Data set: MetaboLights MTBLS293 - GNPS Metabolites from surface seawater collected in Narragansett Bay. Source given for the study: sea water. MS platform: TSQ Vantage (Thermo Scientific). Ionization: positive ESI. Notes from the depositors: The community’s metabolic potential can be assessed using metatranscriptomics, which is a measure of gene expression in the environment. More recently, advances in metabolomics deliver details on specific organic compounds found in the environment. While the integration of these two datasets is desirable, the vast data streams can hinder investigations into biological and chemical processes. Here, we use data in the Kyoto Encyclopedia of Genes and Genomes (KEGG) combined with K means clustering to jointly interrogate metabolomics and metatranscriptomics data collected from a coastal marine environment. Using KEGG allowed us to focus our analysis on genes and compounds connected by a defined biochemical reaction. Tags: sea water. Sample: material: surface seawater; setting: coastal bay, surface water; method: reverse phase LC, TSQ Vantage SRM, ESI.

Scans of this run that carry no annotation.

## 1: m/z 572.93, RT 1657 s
# > 25 %
316.9428	317.9144	318.9446	554.3746	555.4081
# 5–25 %
290.2632	410.4927	431.2233	490.3251	513.4952	529.5515	538.4690	544.3638	563.6583

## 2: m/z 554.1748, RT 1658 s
# > 25 %
371.0779	385.2657	493.2888	518.5454	526.3179	535.2933	536.2242
# 5–25 %
250.9544	467.2809	469.0182	473.4045	511.2160	519.3956	525.6005

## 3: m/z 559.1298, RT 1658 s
# > 25 %
331.1783	363.3799	391.2607	422.9821	490.9698	499.3818	523.1283	540.3275	541.1125
# 5–25 %
193.0674	305.0660	411.2143	516.2433	541.8599

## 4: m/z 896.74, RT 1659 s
# > 25 %
319.1703	613.4333	639.5479
# 5–25 %
599.3354	612.8906	641.7288	667.9776	693.3397	767.0767	835.5952	836.3388	878.5095	881.5541
# ≤ 5 %
692.5047

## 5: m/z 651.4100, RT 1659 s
# > 25 %
395.1827	463.3730	477.3141	491.3260	505.3215	514.7713	582.6837	591.3242	633.3232
# 5–25 %
213.2330	593.1620	605.7649	615.3146	623.2590

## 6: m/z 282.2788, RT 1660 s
# > 25 %
247.2099	265.1715
# 5–25 %
135.0509	148.9899	163.1155	177.0699	184.1941
# ≤ 5 %
128.0307	137.1432	142.0873	170.1379	191.1350	198.1339	212.2595

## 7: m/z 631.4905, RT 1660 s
# > 25 %
319.2303	375.3327
# 5–25 %
311.0793	343.2038	401.1595	483.2124	491.9567	516.1127	545.2448	561.2822	571.4149	585.4634	613.1447	614.3889

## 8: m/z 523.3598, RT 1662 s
# > 25 %
211.0164	267.0498	463.2302	505.2969
# 5–25 %
161.1221	313.2816	409.7104	430.1273	441.2947	467.3223	475.1210	479.1488	487.1269	496.2342

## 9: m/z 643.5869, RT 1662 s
# > 25 %
537.3186	613.1149	626.3554	627.1987
# 5–25 %
410.0855	483.2886	501.2971	507.0675	567.0412	569.0920	598.1409	598.9665	600.2305	635.2916

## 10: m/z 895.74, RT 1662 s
# > 25 %
775.5007	835.5164	877.3033
# 5–25 %
318.2539	567.2264	609.4105	611.7449	613.3407	733.6749	757.2223	758.8896	779.7528	819.4274	857.4216

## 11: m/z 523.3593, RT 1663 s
# > 25 %
211.0906	267.1071	505.4123	506.3540	514.8777
# 5–25 %
211.9064	313.3799	314.3141	442.3466	443.2810	465.3601	479.2462	482.4317	507.4221

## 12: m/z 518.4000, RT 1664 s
# > 25 %
483.3842	518.3934
# 5–25 %
226.2400	227.1413	245.2337	313.2500	340.2191	459.3310	461.2241	473.1017	477.2711	499.8765	501.2656
# ≤ 5 %
400.9727
